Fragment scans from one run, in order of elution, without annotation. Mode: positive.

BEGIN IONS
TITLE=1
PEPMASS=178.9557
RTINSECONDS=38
101.002 100
100.079 57
116.936 40
140.960 30
101.887 11
END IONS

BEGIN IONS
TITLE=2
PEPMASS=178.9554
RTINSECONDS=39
101.004 100
120.039 26
125.965 25
100.977 23
121.970 13
END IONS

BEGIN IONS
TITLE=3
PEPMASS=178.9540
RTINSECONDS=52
101.006 100
107.956 62
98.937 52
152.951 43
176.970 43
133.061 39
126.963 37
163.997 32
137.975 12
END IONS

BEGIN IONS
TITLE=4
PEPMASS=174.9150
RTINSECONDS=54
138.952 100
124.971 39
125.011 39
139.958 38
156.978 36
141.062 35
120.950 32
156.958 32
113.934 29
107.884 11
END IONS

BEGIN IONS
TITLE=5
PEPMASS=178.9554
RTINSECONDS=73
101.002 100
116.967 42
132.992 25
103.058 20
END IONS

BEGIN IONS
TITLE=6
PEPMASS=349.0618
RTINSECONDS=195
212.999 100
293.864 86
188.974 72
204.026 69
189.858 66
337.914 63
148.990 59
250.987 48
322.232 47
218.897 41
220.886 31
281.008 28
291.800 28
281.703 19
285.705 14
END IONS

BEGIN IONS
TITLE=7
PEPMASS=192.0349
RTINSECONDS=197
134.058 100
150.091 74
106.063 68
164.066 53
108.084 51
107.069 38
121.088 29
165.082 28
97.988 28
139.062 25
181.071 22
109.084 21
133.066 21
105.066 21
117.052 21
120.083 21
130.894 21
149.078 20
151.094 20
119.040 18
134.036 18
141.187 18
131.067 18
132.075 16
148.978 16
122.056 16
146.903 12
135.998 8
END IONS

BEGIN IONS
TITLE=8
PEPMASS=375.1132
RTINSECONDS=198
228.170 100
120.078 80
112.077 52
295.172 52
196.056 47
330.208 47
211.140 37
306.142 36
257.138 34
145.068 33
271.074 32
183.150 29
224.900 29
END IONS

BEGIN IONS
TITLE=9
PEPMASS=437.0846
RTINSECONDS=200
333.192 100
142.978 96
214.936 91
392.825 88
160.927 81
285.073 81
339.382 79
196.916 77
110.971 68
288.930 68
290.329 63
310.833 61
435.242 56
368.752 54
391.048 54
417.147 54
294.925 53
432.361 44
434.287 42
END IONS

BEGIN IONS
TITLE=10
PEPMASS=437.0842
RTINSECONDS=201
203.060 100
171.066 79
322.078 79
182.929 74
227.124 68
290.034 64
255.062 62
432.084 62
157.817 60
167.034 51
388.938 47
116.993 43
434.516 36
384.816 28
END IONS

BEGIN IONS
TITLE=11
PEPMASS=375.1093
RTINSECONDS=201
112.074 100
120.080 45
113.082 40
188.965 37
228.165 36
183.153 35
103.056 33
121.079 33
245.936 32
260.067 31
182.884 29
96.989 27
140.043 24
330.212 20
162.167 19
211.134 19
229.177 18
228.930 12
120.017 7
END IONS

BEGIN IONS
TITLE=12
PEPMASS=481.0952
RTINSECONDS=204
270.004 100
390.414 100
419.357 90
184.150 83
209.111 83
346.936 79
193.783 78
194.923 78
221.093 76
290.861 69
214.919 67
159.024 66
209.958 66
322.817 64
136.976 62
347.975 62
317.390 57
431.768 57
168.108 53
371.973 52
340.185 50
438.198 45
321.210 36
477.707 28
349.889 24
430.099 22
305.706 17
256.898 16
END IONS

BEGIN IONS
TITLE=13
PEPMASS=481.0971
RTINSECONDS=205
372.953 100
396.875 93
156.948 87
207.916 82
257.962 78
299.875 78
345.970 73
271.986 68
210.123 67
217.926 67
328.930 67
215.141 65
295.928 65
327.379 65
273.064 62
479.218 62
306.125 60
332.335 60
394.844 60
284.845 58
296.812 52
275.140 50
383.267 47
416.217 45
420.786 32
455.393 8
468.991 8
END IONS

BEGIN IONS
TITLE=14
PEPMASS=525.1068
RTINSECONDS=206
325.897 100
174.901 91
456.702 91
177.994 85
321.825 84
496.708 84
278.727 78
319.184 76
382.107 75
523.269 73
387.812 71
359.965 69
306.860 67
413.279 67
274.922 64
451.985 64
275.936 62
396.313 62
332.237 60
327.350 55
397.840 55
306.902 51
428.842 51
460.316 51
169.132 47
427.393 45
426.139 42
181.053 40
END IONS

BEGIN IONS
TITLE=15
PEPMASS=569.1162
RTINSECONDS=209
114.094 100
566.983 95
339.125 84
204.979 78
132.988 76
216.999 76
335.120 71
229.092 64
376.335 64
440.089 62
347.033 56
567.213 55
226.953 53
565.509 53
213.047 51
396.954 51
401.265 49
121.064 45
546.848 44
299.024 42
550.737 29
221.052 9
END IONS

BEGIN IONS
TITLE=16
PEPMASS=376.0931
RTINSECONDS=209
120.080 100
229.151 89
112.074 79
119.077 46
120.139 45
121.070 45
188.058 43
135.048 41
253.060 40
126.093 39
230.156 39
112.024 35
303.158 35
343.173 34
103.068 34
115.057 34
195.906 32
359.082 32
283.000 31
279.206 30
284.841 28
299.947 23
226.060 22
END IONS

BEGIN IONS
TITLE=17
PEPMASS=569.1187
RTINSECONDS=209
282.192 100
480.164 82
346.888 79
207.047 72
455.329 71
343.959 65
273.854 59
347.411 59
425.793 59
275.870 57
113.962 54
248.960 54
208.114 50
365.865 47
500.329 46
297.196 44
414.169 44
416.115 41
308.354 38
566.306 38
315.974 37
361.878 32
419.276 31
309.214 18
327.269 7
END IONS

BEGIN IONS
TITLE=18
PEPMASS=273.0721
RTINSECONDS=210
132.045 100
175.035 36
160.058 35
146.057 34
155.076 32
234.949 31
136.976 30
164.918 28
149.976 26
189.152 24
119.084 22
216.925 21
188.112 19
165.090 19
105.031 10
154.076 4
END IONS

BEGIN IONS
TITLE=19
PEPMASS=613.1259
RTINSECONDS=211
295.154 100
383.937 98
252.996 91
330.928 81
420.213 75
294.860 74
435.744 74
151.118 72
281.258 66
534.105 64
397.843 62
419.113 60
611.274 60
514.486 53
538.271 51
393.689 45
541.249 45
449.875 43
608.713 32
END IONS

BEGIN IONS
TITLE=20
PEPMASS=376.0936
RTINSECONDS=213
112.074 100
264.978 50
319.195 49
229.151 48
184.151 45
229.065 41
345.089 41
301.048 40
239.875 39
157.085 38
363.918 35
320.074 33
99.098 32
301.010 28
184.926 23
END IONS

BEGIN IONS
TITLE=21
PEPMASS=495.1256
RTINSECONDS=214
121.063 100
120.079 54
112.074 50
211.141 46
122.068 27
348.231 26
313.214 15
278.877 15
119.882 15
156.943 15
174.130 15
357.862 14
119.919 14
184.159 14
320.862 14
218.129 14
209.109 13
145.030 13
221.144 13
264.868 13
183.148 12
237.158 12
302.888 12
305.937 12
349.232 12
435.413 12
109.111 12
124.132 12
END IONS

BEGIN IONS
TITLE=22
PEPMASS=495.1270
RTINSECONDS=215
112.074 100
121.064 94
120.080 62
211.142 43
330.223 31
156.079 28
184.145 22
257.867 22
344.956 22
183.150 21
358.218 20
320.181 20
216.088 19
172.966 19
122.069 18
333.886 18
314.204 18
118.934 17
185.122 17
282.893 17
324.924 17
104.984 16
183.174 16
197.920 16
349.228 16
288.893 16
218.111 16
238.170 16
END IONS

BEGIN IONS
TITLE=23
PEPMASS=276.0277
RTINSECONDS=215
132.041 100
118.067 64
188.108 39
108.870 23
174.090 23
190.051 22
105.029 21
202.935 20
181.905 19
130.075 19
146.060 18
164.939 18
170.095 18
168.083 18
186.090 17
134.048 16
143.082 16
216.100 15
212.104 14
133.048 14
159.100 13
216.934 13
234.947 13
200.096 13
144.078 12
160.111 12
159.065 10
119.075 10
END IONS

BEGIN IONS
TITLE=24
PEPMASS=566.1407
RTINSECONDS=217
121.063 100
330.169 49
282.175 47
183.108 37
446.820 32
328.197 31
112.070 29
127.096 29
359.214 28
476.821 28
271.973 26
283.194 25
122.069 24
366.048 24
419.263 22
158.967 21
548.414 20
459.279 19
184.116 19
399.978 19
234.983 18
267.147 18
422.285 18
429.250 18
420.279 18
341.799 16
352.905 16
254.182 15
END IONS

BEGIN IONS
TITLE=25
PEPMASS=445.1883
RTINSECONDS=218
427.333 100
428.335 52
258.233 45
230.182 27
180.980 25
148.119 24
340.884 24
337.098 23
244.201 22
413.938 22
256.937 19
315.932 19
394.326 18
309.852 18
397.320 18
411.347 18
299.200 17
361.258 16
180.103 15
370.302 15
426.710 14
193.172 13
199.143 13
229.105 12
385.148 11
289.997 10
185.162 10
427.702 8
END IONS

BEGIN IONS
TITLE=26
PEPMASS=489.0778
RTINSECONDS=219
466.232 100
187.145 88
264.998 84
286.133 84
298.787 79
202.927 77
264.891 77
457.238 77
340.166 67
397.959 67
285.103 61
181.058 53
352.890 53
398.190 53
122.139 51
208.856 49
486.215 49
485.329 44
386.013 9
END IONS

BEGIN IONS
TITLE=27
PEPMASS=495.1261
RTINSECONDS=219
121.064 100
112.075 61
120.082 44
211.144 41
122.066 28
348.226 25
183.152 24
237.158 19
174.123 18
349.233 16
179.970 13
213.155 13
358.215 13
330.219 13
212.148 12
442.824 12
331.233 11
349.150 11
113.076 11
121.087 10
240.171 10
250.937 10
118.061 9
194.061 9
214.053 9
240.140 9
111.931 9
221.067 9
END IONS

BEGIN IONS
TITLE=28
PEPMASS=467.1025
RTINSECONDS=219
121.065 100
320.199 64
120.078 32
210.135 31
136.979 18
140.072 18
122.071 17
447.910 15
112.077 15
190.924 15
321.200 14
107.968 13
182.101 13
185.116 13
198.096 13
314.070 13
357.206 12
121.000 12
101.946 10
203.066 10
318.893 9
342.948 9
206.896 7
256.873 7
322.950 7
202.179 7
322.736 6
209.123 5
END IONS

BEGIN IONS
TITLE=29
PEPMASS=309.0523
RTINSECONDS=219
146.052 100
248.126 52
161.086 51
130.067 44
260.108 39
174.052 38
185.965 38
132.083 37
222.056 37
204.060 33
246.089 32
272.128 32
192.096 32
190.916 31
147.075 30
176.071 29
186.090 28
212.101 25
131.055 23
97.871 22
177.071 11
168.808 10
END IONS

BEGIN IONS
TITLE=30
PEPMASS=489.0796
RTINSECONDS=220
342.174 100
122.054 88
311.037 88
107.964 83
199.061 78
346.077 76
306.125 75
360.940 75
183.061 68
331.204 66
221.093 64
465.966 58
177.060 56
209.120 56
340.151 53
250.930 46
435.018 37
302.888 27
334.352 27
341.163 19
END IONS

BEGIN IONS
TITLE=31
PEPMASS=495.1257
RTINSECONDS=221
121.064 100
112.075 69
120.080 51
211.141 32
122.066 18
348.226 16
330.217 15
183.146 13
174.123 12
121.084 12
237.159 12
103.084 8
359.226 7
120.961 7
212.139 7
349.217 7
198.968 7
286.709 7
103.052 7
177.021 6
359.388 6
113.077 6
129.112 6
209.123 6
316.867 6
358.211 6
493.342 6
156.116 6
END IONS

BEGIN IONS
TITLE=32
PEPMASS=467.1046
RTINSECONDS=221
121.063 100
183.115 81
320.192 76
112.077 61
140.073 46
224.912 43
283.224 38
371.126 38
120.081 36
203.063 36
111.074 35
209.129 34
324.225 34
188.941 32
210.129 31
265.922 31
465.184 31
321.197 28
124.085 28
112.104 27
214.147 26
325.000 24
331.215 24
335.682 24
END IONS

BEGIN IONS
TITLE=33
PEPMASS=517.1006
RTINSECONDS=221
380.789 100
426.233 100
313.147 96
370.214 90
225.139 88
368.206 73
133.110 69
398.443 69
389.197 65
414.680 65
337.102 63
429.024 62
313.207 58
356.000 58
334.935 56
236.873 48
304.116 46
401.237 44
392.822 40
313.179 37
380.430 10
END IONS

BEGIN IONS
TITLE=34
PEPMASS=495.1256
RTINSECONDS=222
121.064 100
120.080 43
112.074 31
183.150 25
330.219 11
122.066 8
348.228 8
211.142 8
237.155 7
358.212 6
349.224 6
255.987 4
105.033 4
121.089 4
228.936 3
111.908 3
131.044 3
212.873 3
433.251 3
98.094 3
134.099 3
342.145 3
174.125 3
187.066 3
209.123 3
212.144 3
130.105 3
198.946 3
END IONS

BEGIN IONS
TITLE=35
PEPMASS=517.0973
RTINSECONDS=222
241.979 100
261.722 98
515.291 91
357.876 84
161.023 77
509.605 75
152.055 73
313.147 73
304.959 70
399.791 70
427.216 64
112.072 57
352.897 55
156.945 54
290.913 54
183.107 52
370.214 52
346.140 50
378.853 50
243.144 48
426.233 46
412.227 45
423.943 45
443.150 41
311.153 39
253.760 34
514.302 25
370.789 23
END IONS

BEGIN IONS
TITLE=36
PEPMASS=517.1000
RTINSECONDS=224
419.133 100
223.211 98
154.081 96
182.924 94
313.143 92
263.144 88
262.148 86
301.179 86
359.232 82
489.727 78
292.892 76
114.053 74
285.099 72
368.178 64
370.198 64
107.968 62
240.103 62
340.361 54
426.220 52
504.004 52
258.119 46
240.970 10
END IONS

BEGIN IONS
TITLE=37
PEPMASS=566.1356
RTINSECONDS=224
121.064 100
419.258 60
183.110 38
192.942 32
112.081 28
434.694 27
184.121 26
313.034 25
309.204 24
103.054 23
429.283 23
282.169 22
254.183 21
318.189 21
330.186 21
401.254 20
420.269 20
183.058 19
416.038 19
398.975 18
168.966 17
384.230 15
429.831 15
478.765 14
523.168 14
143.951 13
283.194 13
336.849 13
END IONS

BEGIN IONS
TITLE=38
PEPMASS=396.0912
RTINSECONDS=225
121.065 100
120.078 72
112.076 72
249.156 65
122.066 36
173.052 24
182.996 22
250.157 21
120.996 21
187.861 19
141.104 17
279.042 17
205.946 15
149.053 14
205.909 14
378.454 13
329.203 10
250.965 9
252.882 5
239.175 2
END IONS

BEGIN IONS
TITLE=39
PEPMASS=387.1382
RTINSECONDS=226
205.131 100
178.118 36
206.133 21
235.900 13
223.815 12
159.057 12
195.068 12
179.124 11
196.129 11
159.205 10
135.122 10
210.894 10
112.028 10
177.919 10
156.970 9
207.133 9
123.052 8
385.292 8
167.866 8
236.891 8
308.141 8
312.116 7
179.994 7
314.992 6
255.128 6
END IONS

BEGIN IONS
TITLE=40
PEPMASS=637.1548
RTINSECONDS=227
121.065 100
501.278 93
280.160 92
409.230 61
198.119 57
490.292 52
347.215 51
98.009 48
385.847 47
500.280 47
130.027 46
214.147 45
281.175 45
473.302 44
242.155 43
457.770 43
103.056 42
196.960 42
183.110 40
302.171 40
358.219 40
601.585 40
120.080 37
353.219 37
491.292 37
593.645 37
253.171 36
260.763 36
END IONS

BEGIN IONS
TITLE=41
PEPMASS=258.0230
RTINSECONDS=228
132.046 100
146.057 79
105.032 48
142.011 39
117.057 35
132.076 33
104.054 32
103.114 31
133.041 30
131.080 29
160.110 29
179.148 29
234.953 29
118.065 26
134.055 25
170.062 24
121.062 24
197.967 22
188.110 21
199.086 21
224.080 20
238.124 20
125.062 20
116.056 19
175.056 19
240.087 19
143.107 18
164.000 18
END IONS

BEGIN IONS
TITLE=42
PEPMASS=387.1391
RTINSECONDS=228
205.130 100
178.119 24
206.132 11
95.008 8
130.036 7
149.029 7
196.121 7
173.055 6
223.141 6
170.002 6
185.889 5
207.127 5
345.115 5
161.205 5
214.120 5
197.819 5
249.130 5
384.324 5
179.116 5
216.055 5
218.020 5
233.077 5
376.235 5
327.167 5
133.907 4
286.122 4
185.032 4
96.866 4
END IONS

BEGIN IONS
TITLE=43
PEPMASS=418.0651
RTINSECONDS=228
298.054 100
327.145 98
237.173 95
186.976 81
110.940 75
271.134 75
101.947 74
136.058 72
315.069 72
241.054 67
365.001 67
312.126 65
269.115 63
270.115 58
235.142 56
286.065 53
176.994 51
250.977 49
298.030 49
145.988 47
272.049 47
267.935 44
314.070 40
196.910 39
214.111 16
145.112 9
END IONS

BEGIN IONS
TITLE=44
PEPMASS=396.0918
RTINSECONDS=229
121.064 100
120.080 76
249.158 41
112.075 31
122.068 10
250.169 9
132.905 6
240.066 5
142.101 5
251.094 5
205.076 5
123.069 4
253.091 4
98.955 4
103.058 4
120.045 4
99.956 4
120.932 4
272.071 4
113.076 4
320.013 3
114.083 3
162.972 3
END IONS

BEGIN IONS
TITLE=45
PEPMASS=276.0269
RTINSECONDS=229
132.043 100
170.097 18
118.066 14
160.110 14
148.079 14
130.061 13
117.056 13
188.106 13
198.093 12
144.082 12
133.040 12
143.068 12
174.057 12
190.050 12
158.097 11
105.034 11
120.043 10
99.027 8
146.058 8
186.902 7
171.097 7
179.116 7
131.068 7
246.070 7
132.078 7
146.005 7
128.060 6
145.078 6
END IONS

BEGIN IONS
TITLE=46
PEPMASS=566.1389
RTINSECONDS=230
121.064 100
183.111 99
282.178 54
254.185 44
120.080 40
112.076 32
171.111 21
401.250 18
330.213 17
419.264 16
140.065 16
252.168 16
113.075 13
108.057 13
172.032 13
183.144 13
313.164 13
441.902 13
546.275 12
175.129 12
209.120 12
276.174 12
318.185 12
122.072 11
201.122 11
290.193 11
126.093 11
129.106 11
END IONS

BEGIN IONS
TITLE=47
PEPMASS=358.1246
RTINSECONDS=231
211.179 100
112.075 86
120.080 84
103.053 22
143.085 17
212.183 16
132.162 15
127.143 14
241.146 14
102.046 14
202.887 13
113.080 13
111.088 12
122.080 12
121.081 12
255.099 12
192.944 11
259.152 11
104.862 10
305.860 10
110.893 9
243.116 9
210.914 7
291.041 7
107.966 7
211.817 6
305.098 6
211.854 5
END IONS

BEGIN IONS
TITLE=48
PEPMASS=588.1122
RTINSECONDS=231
384.188 100
439.240 73
440.226 42
165.087 40
230.108 38
360.894 38
392.143 37
333.151 36
335.116 36
385.186 35
270.914 34
241.737 33
399.197 33
423.235 33
406.945 33
443.251 33
230.081 32
207.110 31
313.150 30
351.186 30
563.996 30
325.185 30
441.242 30
467.207 30
543.306 30
239.040 29
422.354 29
586.300 28
END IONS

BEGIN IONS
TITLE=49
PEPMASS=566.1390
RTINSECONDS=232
121.064 100
183.112 64
282.182 46
254.183 43
419.262 35
120.079 26
174.126 20
140.068 20
401.257 19
122.066 19
429.246 18
112.075 15
420.258 15
283.183 13
308.195 12
209.125 10
313.148 10
184.117 9
358.211 9
183.148 8
129.102 8
402.248 8
143.119 8
171.108 8
421.270 7
430.252 6
331.177 5
309.192 5
END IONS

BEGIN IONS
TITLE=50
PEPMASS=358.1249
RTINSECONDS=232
211.179 100
120.081 51
112.075 33
113.082 24
104.056 24
100.959 20
121.080 19
101.117 18
212.182 15
204.119 15
173.920 13
157.172 13
127.053 12
103.056 12
117.974 12
211.128 11
100.110 10
121.066 10
256.044 10
101.947 10
258.090 9
239.132 9
266.113 9
112.125 7
213.050 4
211.244 3
END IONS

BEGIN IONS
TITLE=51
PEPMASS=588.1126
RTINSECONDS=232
441.247 100
439.226 62
385.191 26
384.191 23
199.122 21
270.904 20
453.254 19
570.315 18
560.424 16
298.157 15
300.137 15
352.407 15
497.258 15
332.868 14
368.190 14
198.991 13
204.142 13
254.925 13
423.226 13
121.064 13
227.024 13
228.087 13
262.147 13
360.883 13
397.204 13
443.045 13
525.949 13
440.240 12
END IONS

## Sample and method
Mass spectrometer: maXis
Run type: standard
Material: natural product library compound MLS001140853
Method: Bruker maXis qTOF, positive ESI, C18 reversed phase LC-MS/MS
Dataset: NIH Natural Products Library
Repository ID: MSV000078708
